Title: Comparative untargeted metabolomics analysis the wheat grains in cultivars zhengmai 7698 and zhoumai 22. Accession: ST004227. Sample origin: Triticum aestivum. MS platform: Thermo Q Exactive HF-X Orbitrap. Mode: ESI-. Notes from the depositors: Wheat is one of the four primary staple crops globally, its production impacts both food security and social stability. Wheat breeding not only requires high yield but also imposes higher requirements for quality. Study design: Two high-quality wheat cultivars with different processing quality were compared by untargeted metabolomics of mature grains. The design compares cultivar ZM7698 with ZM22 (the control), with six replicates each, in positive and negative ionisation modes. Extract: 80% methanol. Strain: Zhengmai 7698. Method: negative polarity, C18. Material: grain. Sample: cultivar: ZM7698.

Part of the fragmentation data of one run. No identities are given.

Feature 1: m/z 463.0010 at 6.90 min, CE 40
(102.9483, 258); (146.9388, 270); (190.9295, 290); (214.0398, 696); (214.0759, 233); (300.9952, 249); (326.9910, 213); (338.9919, 143); (362.9923, 255); (382.9965, 284); (402.9920, 393); (422.9990, 400); (443.0000, 502); (463.0042, 999)

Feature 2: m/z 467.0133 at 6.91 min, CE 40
(92.9956, 102); (96.9599, 319); (116.9962, 94); (290.9904, 315); (301.0013, 394); (302.9920, 152); (338.9884, 182); (340.9884, 301); (366.9851, 217); (386.9942, 223); (406.9979, 409); (426.9967, 404); (447.0013, 418); (467.0073, 999)

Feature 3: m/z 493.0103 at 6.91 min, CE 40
(174.9572, 112); (213.8350, 575); (213.8609, 999); (288.9385, 128); (300.9773, 336); (301.0170, 155); (326.9917, 153); (364.9991, 188); (372.9961, 184); (392.9831, 184); (412.9988, 311); (433.0009, 411); (453.0032, 394); (473.0052, 479)

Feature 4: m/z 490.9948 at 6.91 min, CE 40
(78.9584, 233); (199.0037, 103); (301.0015, 713); (314.9910, 138); (371.0033, 134); (390.9934, 151); (402.9847, 101); (411.0002, 156); (430.9791, 166); (451.0008, 315); (471.0020, 302); (490.9984, 999)

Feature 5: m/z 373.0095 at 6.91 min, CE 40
(146.9602, 334); (174.9555, 365); (208.9764, 320); (213.8493, 999); (216.9920, 245); (225.0070, 355); (264.9881, 378); (266.9862, 819); (292.9828, 266); (304.9123, 304); (312.9886, 364); (332.9872, 604); (352.9936, 776); (357.0151, 859)

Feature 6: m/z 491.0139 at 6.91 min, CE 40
(198.9639, 66); (214.0843, 999); (218.9855, 74); (264.9904, 66); (276.9925, 83); (288.7312, 63); (301.0061, 197); (362.9915, 83); (364.9921, 67); (390.9961, 88); (411.0019, 99); (430.9933, 128); (451.0059, 200); (471.0026, 205)

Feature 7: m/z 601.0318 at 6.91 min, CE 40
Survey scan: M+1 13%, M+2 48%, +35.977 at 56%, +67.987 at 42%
(76.4125, 364); (139.7632, 314); (166.9679, 318); (176.3225, 282); (195.3611, 294); (221.5923, 400); (221.6147, 766); (221.6379, 559); (300.9919, 999)

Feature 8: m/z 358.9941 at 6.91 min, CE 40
(112.9860, 88); (240.9898, 68); (250.9946, 59); (254.9867, 67); (268.9852, 58); (271.0035, 74); (288.9936, 58); (290.9851, 385); (292.9853, 63); (298.9930, 58); (300.9792, 89); (318.9869, 394); (338.9943, 431); (358.9920, 999)

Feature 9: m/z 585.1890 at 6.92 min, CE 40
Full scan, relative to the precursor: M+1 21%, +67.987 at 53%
(71.9555, 26); (72.9281, 25); (112.9845, 999); (174.9572, 31); (180.9746, 124); (190.7891, 28); (215.1819, 30); (248.9645, 86); (279.9898, 30); (300.9928, 109); (313.2386, 333); (381.2259, 363); (485.0154, 46)

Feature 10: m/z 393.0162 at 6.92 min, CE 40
(214.9842, 999); (216.9910, 172); (264.9933, 269); (266.9904, 397); (278.9886, 159); (285.0002, 218); (292.9868, 207); (301.0011, 301); (306.9860, 282); (312.9967, 328); (324.9962, 216); (332.9988, 445); (352.9934, 710); (372.9987, 706)

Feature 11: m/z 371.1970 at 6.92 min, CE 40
(89.0425, 117); (149.0090, 311); (166.9253, 117); (213.9190, 712); (223.0278, 722); (264.9920, 94); (301.0000, 197); (302.9918, 235); (304.9816, 266); (311.0005, 85); (313.2383, 373); (330.9898, 323); (350.9958, 415); (371.2017, 999)

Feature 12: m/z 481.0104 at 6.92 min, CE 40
(255.2355, 628); (300.9760, 999); (301.0167, 446); (314.9881, 345); (317.0060, 281); (352.9900, 312); (360.9953, 294); (372.9887, 323); (380.9940, 362); (400.9967, 518); (421.0001, 896); (441.0071, 928); (461.0031, 821)

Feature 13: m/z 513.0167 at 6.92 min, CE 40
(80.9458, 64); (104.9541, 212); (112.9856, 180); (213.8643, 999); (240.9322, 74); (300.9917, 286); (345.0037, 97); (363.7806, 57); (392.9915, 88); (406.9849, 57); (412.9893, 96); (453.0010, 126); (473.0076, 173); (493.0092, 191)

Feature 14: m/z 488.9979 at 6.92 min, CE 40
(120.9620, 253); (148.9559, 999); (216.9909, 187); (284.9358, 463); (300.9861, 474); (312.9895, 174); (350.9955, 172); (368.9997, 195); (384.9916, 157); (388.9931, 322); (408.9929, 329); (428.9972, 436); (449.0049, 519); (469.0038, 570)

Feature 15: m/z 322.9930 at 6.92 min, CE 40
(92.9954, 173); (116.9959, 234); (214.9953, 197); (216.9886, 491); (235.0022, 219); (242.9898, 165); (254.9902, 332); (262.9979, 283); (266.9881, 145); (282.9851, 530); (283.0089, 339); (291.2012, 274); (300.9847, 547); (302.9925, 999)

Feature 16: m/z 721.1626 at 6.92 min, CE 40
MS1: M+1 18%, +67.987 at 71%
(165.5274, 357); (192.1140, 434); (198.6607, 366); (202.2842, 362); (221.6057, 999); (221.6275, 919); (221.6575, 373); (300.9679, 775); (301.0108, 519)

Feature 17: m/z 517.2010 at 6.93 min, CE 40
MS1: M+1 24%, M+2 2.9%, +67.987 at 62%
(112.9844, 999); (174.9568, 60); (180.9744, 96); (216.8312, 183); (216.8565, 54); (295.2325, 58); (313.2384, 783); (352.9868, 35); (381.2259, 739); (437.0062, 38); (449.2151, 29); (456.9969, 45); (477.0056, 57); (497.0096, 83)

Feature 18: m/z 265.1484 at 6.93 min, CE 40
(96.9590, 686); (112.9859, 50); (128.9954, 32); (156.9918, 28); (176.9971, 27); (178.9916, 160); (197.0036, 38); (204.9925, 32); (214.9944, 32); (216.9890, 297); (221.1540, 76); (224.9985, 33); (244.9876, 297); (265.1478, 999)

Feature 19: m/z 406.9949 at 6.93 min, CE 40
(213.8766, 999); (252.9920, 92); (290.9901, 208); (300.9849, 270); (316.9882, 86); (318.9843, 148); (326.9912, 247); (338.9915, 140); (339.2579, 121); (340.9837, 83); (346.9920, 343); (366.9933, 380); (386.9991, 381); (407.0001, 707)

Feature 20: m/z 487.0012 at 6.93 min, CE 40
(184.9111, 123); (217.2116, 357); (217.2381, 468); (266.9909, 143); (301.0008, 250); (302.9890, 190); (340.9873, 160); (363.0074, 124); (386.9911, 130); (406.9994, 240); (426.9941, 361); (447.0043, 426); (467.0038, 347); (487.0028, 999)

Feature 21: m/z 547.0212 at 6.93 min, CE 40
(131.1510, 128); (133.9347, 140); (196.7677, 126); (216.9910, 148); (217.8987, 999); (300.9942, 339); (342.8932, 141); (466.9922, 134); (487.0011, 209); (507.0128, 186); (527.0127, 159); (547.0223, 735)

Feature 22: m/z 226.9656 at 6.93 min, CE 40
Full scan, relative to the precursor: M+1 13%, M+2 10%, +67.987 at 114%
(86.9935, 77); (102.9879, 139); (114.9875, 168); (130.9825, 778); (140.9964, 89); (142.9935, 105); (158.9776, 999); (163.0002, 105); (166.9949, 60); (178.9917, 188); (181.0731, 64); (187.0011, 81); (206.9895, 215); (207.0084, 70)

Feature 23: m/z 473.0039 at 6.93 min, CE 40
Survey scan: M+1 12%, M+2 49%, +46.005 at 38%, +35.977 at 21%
(146.0502, 100); (264.7787, 99); (300.9803, 240); (301.0132, 155); (306.9818, 120); (328.9855, 140); (364.9908, 231); (373.0001, 99); (392.9911, 452); (406.8582, 125); (412.9966, 408); (432.9923, 474); (452.9933, 662); (473.0002, 999)

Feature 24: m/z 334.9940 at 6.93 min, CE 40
(178.9937, 113); (193.0862, 82); (216.9916, 147); (219.1075, 105); (219.1323, 198); (226.9950, 103); (228.9889, 319); (244.9859, 104); (266.9854, 624); (274.9966, 187); (294.9863, 491); (314.9930, 767); (333.2056, 305); (334.9983, 999)

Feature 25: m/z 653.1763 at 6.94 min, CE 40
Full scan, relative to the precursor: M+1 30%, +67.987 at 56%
(112.9850, 104); (205.9646, 55); (213.9456, 999); (268.7558, 62); (300.9872, 275); (305.8425, 57); (387.8271, 65); (499.2673, 59)

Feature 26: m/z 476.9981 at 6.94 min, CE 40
(78.9580, 999); (171.0063, 390); (300.9682, 460); (301.0099, 745); (302.9913, 275); (326.9904, 297); (340.9864, 334); (350.9913, 292); (356.9979, 298); (377.0007, 474); (396.9978, 493); (416.9995, 529); (437.0025, 626); (457.0089, 811)

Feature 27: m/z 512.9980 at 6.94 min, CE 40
(104.9536, 999); (112.9857, 912); (240.9316, 540); (301.0050, 623); (308.9231, 281); (377.1981, 315); (412.9907, 481); (432.9957, 534); (452.9911, 526); (473.0020, 426); (493.0076, 805)

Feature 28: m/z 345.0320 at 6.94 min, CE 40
(116.9955, 264); (190.9946, 230); (228.9919, 550); (240.9910, 240); (256.9849, 307); (264.9934, 999); (266.9879, 337); (276.9945, 748); (278.9844, 804); (284.9996, 755); (300.9795, 417); (305.0051, 913); (316.9861, 365); (325.0051, 931)

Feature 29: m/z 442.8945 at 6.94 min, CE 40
(102.9557, 830); (112.9857, 243); (170.9445, 166); (238.9314, 403); (300.9825, 336); (314.9886, 162); (342.9857, 152); (349.1744, 166); (351.1841, 400); (362.9948, 217); (382.9986, 262); (397.1916, 999); (402.9960, 364); (423.0006, 291)

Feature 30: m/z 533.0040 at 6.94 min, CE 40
(114.1216, 520); (300.9828, 983); (397.1994, 881); (412.9936, 636); (433.0078, 563); (452.9952, 883); (465.3109, 999); (473.0103, 641); (493.0080, 852); (513.0273, 959)

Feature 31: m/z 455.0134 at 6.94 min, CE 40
(112.9856, 764); (214.2712, 495); (248.9616, 294); (250.9651, 220); (290.9896, 259); (300.9819, 651); (326.9888, 355); (328.9889, 296); (354.9868, 459); (366.9843, 239); (374.9967, 690); (394.9967, 800); (414.9985, 999); (435.0030, 896)

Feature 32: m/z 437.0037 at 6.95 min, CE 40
(164.9265, 372); (174.9572, 151); (214.7494, 905); (232.9168, 153); (290.9918, 219); (300.9904, 300); (309.0013, 156); (326.9891, 168); (336.9962, 211); (356.9996, 239); (376.9941, 415); (397.0017, 437); (416.9992, 467); (437.0056, 999)

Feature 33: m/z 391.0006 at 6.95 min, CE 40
(216.9908, 57); (254.9878, 70); (262.9948, 54); (264.9918, 87); (290.9936, 55); (302.9916, 250); (304.9830, 201); (322.9977, 54); (323.2259, 103); (324.9961, 81); (330.9888, 304); (350.9938, 422); (370.9900, 389); (390.9972, 999)

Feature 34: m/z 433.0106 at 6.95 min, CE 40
(214.0880, 999); (214.1145, 960); (276.9895, 260); (296.9995, 287); (300.9721, 231); (312.9940, 273); (324.9918, 265); (326.9900, 254); (333.0002, 362); (352.9920, 564); (364.9877, 291); (372.9973, 555); (392.9922, 626); (412.9967, 762)

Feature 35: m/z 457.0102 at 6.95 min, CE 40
(174.9571, 298); (216.9912, 222); (288.9927, 321); (300.9782, 255); (320.9988, 384); (326.9909, 305); (328.9894, 232); (336.9950, 266); (352.9882, 258); (357.0034, 280); (376.9946, 961); (396.9978, 967); (416.9977, 791); (436.9999, 999)

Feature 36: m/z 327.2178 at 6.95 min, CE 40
(102.9474, 528); (125.0975, 174); (146.9377, 547); (171.1038, 277); (190.9278, 357); (190.9931, 143); (240.9927, 256); (247.0010, 165); (259.1947, 145); (278.9904, 389); (286.9987, 189); (301.0099, 161); (306.9869, 590); (327.2221, 999)

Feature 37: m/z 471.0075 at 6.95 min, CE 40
(112.9863, 128); (300.9981, 456); (342.9850, 149); (347.0013, 120); (350.9908, 195); (364.9895, 215); (368.8040, 101); (370.9979, 191); (390.9873, 179); (410.9934, 195); (430.9926, 275); (451.0017, 400); (456.3862, 100); (471.0094, 999)

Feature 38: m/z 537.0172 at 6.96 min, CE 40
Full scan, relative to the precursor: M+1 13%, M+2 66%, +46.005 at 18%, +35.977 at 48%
(112.9859, 757); (152.9968, 244); (264.9888, 272); (291.1280, 251); (300.9809, 572); (352.9884, 371); (356.3904, 290); (372.9966, 281); (436.9970, 388); (456.9960, 254); (476.9991, 292); (497.0062, 423); (517.0190, 394); (537.0170, 999)

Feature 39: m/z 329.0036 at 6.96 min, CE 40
(90.9326, 66); (92.9953, 46); (146.9230, 44); (192.9305, 46); (202.9940, 79); (240.9890, 324); (252.9911, 53); (260.9989, 59); (268.9834, 336); (281.0059, 62); (288.9894, 452); (300.9768, 76); (308.9961, 458); (329.0049, 999)

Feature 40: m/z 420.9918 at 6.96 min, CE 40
(120.9617, 205); (148.9562, 999); (216.9456, 257); (264.9930, 204); (266.9894, 225); (284.9353, 462); (300.9814, 273); (312.9936, 242); (314.9873, 218); (340.9950, 426); (352.9881, 358); (360.9987, 190); (380.9888, 530); (400.9945, 581)

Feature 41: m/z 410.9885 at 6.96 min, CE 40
(213.7492, 895); (226.9956, 65); (264.9900, 107); (300.9756, 129); (302.9916, 257); (304.9871, 128); (330.9886, 247); (340.9848, 64); (343.2546, 88); (350.9943, 380); (362.9966, 67); (370.9983, 293); (390.9984, 460); (410.9938, 999)

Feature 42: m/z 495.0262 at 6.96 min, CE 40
(92.9957, 77); (112.9846, 505); (213.9561, 999); (213.9823, 221); (222.9628, 135); (290.9533, 233); (301.0050, 250); (302.9847, 80); (374.9944, 93); (394.9977, 99); (414.9944, 292); (434.9980, 201); (455.0068, 264); (475.0106, 273)

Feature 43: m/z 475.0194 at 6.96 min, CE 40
(71.0972, 210); (222.9995, 258); (290.9877, 366); (300.9655, 369); (301.0064, 946); (326.9893, 520); (346.9992, 399); (374.9939, 342); (394.9971, 507); (414.9864, 473); (435.0026, 930); (455.0044, 999)

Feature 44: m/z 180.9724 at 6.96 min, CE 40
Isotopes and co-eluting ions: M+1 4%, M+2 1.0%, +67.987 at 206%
(59.0126, 23); (71.0127, 33); (89.0232, 26); (101.0233, 39); (112.9845, 999); (166.0264, 26)

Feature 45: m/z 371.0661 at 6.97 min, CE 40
(89.0414, 201); (149.0086, 442); (166.9254, 113); (214.9311, 501); (223.0281, 999); (264.9926, 88); (290.9890, 89); (302.9843, 214); (304.9831, 243); (310.9968, 85); (313.2386, 188); (330.9895, 168); (350.9949, 423); (371.0709, 150)

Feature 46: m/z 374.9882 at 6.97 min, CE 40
(102.9557, 999); (112.9860, 195); (170.9456, 129); (214.1998, 540); (238.9318, 193); (240.9915, 81); (264.9934, 74); (274.9975, 100); (300.9903, 158); (307.1955, 85); (314.9941, 296); (334.9966, 231); (354.9939, 322); (359.0174, 90)

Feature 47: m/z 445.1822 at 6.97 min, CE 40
(104.9527, 771); (110.9757, 334); (112.9847, 999); (240.9344, 561); (273.1506, 286); (290.9895, 306); (300.9895, 404); (308.9989, 250); (318.9850, 272); (364.9947, 517); (377.2000, 429); (384.9971, 493); (404.9952, 691); (425.0002, 675)

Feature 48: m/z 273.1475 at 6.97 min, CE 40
(92.9951, 30); (116.9954, 40); (166.9935, 54); (169.0084, 38); (185.0035, 48); (204.9919, 74); (205.1599, 179); (212.9982, 56); (223.0011, 34); (232.9818, 155); (233.0061, 73); (252.9934, 246); (271.1353, 33); (273.1477, 999)

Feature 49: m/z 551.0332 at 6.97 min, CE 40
(54.0061, 478); (112.9855, 550); (132.9330, 531); (155.0998, 565); (292.3093, 534); (301.0022, 999); (470.9964, 770); (491.0025, 587); (510.9951, 677); (531.0123, 689)

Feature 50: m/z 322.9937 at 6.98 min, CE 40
(166.9930, 133); (199.0009, 143); (214.9880, 999); (216.9887, 409); (242.9881, 151); (252.9916, 125); (254.9904, 301); (262.9980, 278); (282.9836, 369); (283.0107, 200); (291.1965, 559); (301.0071, 239); (302.9915, 981); (305.2168, 311)

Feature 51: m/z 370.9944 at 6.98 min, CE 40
(89.0416, 219); (149.0085, 508); (166.9261, 176); (213.7831, 764); (223.0278, 999); (262.9954, 110); (290.9896, 98); (300.9742, 133); (302.9908, 255); (304.9815, 241); (313.2432, 127); (330.9891, 223); (350.9948, 374); (370.9976, 762)

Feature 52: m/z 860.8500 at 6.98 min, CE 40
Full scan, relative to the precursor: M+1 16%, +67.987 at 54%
(185.9725, 82); (200.9441, 85); (213.8792, 91); (214.7507, 280); (214.7761, 999); (300.9935, 362); (302.1825, 87); (320.9164, 91); (426.9958, 89); (660.9672, 108)

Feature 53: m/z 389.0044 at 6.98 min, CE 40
(178.9931, 259); (187.8321, 194); (204.9907, 228); (216.9906, 227); (252.9924, 495); (288.9934, 458); (301.0027, 914); (302.9890, 439); (308.9958, 215); (321.0005, 218); (328.9927, 958); (340.9904, 505); (348.9974, 984); (368.9943, 999)

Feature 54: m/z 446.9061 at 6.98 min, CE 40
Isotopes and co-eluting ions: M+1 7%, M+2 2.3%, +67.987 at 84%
(78.9584, 41); (112.9855, 46); (118.9662, 38); (146.9601, 428); (152.9946, 84); (174.9552, 999); (213.7696, 67); (213.7961, 125); (225.0099, 36); (242.9432, 403); (310.9319, 68); (379.2143, 34); (406.9919, 32); (426.9933, 33)

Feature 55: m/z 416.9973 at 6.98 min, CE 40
(248.9984, 91); (288.9918, 141); (290.9907, 250); (300.9730, 152); (301.0130, 98); (309.0003, 115); (316.9867, 101); (326.9893, 105); (328.9875, 111); (336.9951, 121); (356.9877, 366); (376.9951, 496); (396.9991, 447); (417.0012, 999)

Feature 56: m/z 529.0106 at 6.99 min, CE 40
(130.8643, 176); (300.9913, 999); (362.9941, 170); (372.9911, 180); (429.0016, 246); (441.0035, 161); (469.0052, 490); (478.4295, 229); (489.0077, 290); (509.0045, 398); (529.0032, 914)

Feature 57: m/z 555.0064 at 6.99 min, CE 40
(88.9606, 190); (213.7620, 289); (243.9765, 212); (301.0006, 999); (480.2564, 268); (495.0153, 295); (535.0164, 392)

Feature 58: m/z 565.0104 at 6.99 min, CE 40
(89.0241, 270); (157.0124, 219); (159.1865, 108); (213.8028, 999); (213.8292, 969); (248.1944, 121); (300.9745, 347); (301.0157, 190); (311.7518, 122); (326.0514, 108); (353.2986, 109); (504.5670, 134); (504.9955, 113); (545.0239, 197)

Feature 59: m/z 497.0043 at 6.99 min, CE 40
(89.0236, 245); (112.9854, 200); (157.0128, 359); (158.8854, 123); (171.8519, 130); (264.9917, 171); (301.0094, 386); (326.9932, 129); (390.9863, 135); (416.9995, 227); (437.0082, 138); (456.9957, 150); (477.0106, 353); (497.0011, 999)

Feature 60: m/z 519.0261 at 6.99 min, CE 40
(104.9796, 326); (110.9755, 938); (178.9491, 698); (178.9646, 445); (268.2420, 377); (300.9626, 360); (301.0106, 380); (315.2544, 322); (459.0140, 447); (479.0045, 999); (499.0212, 388)
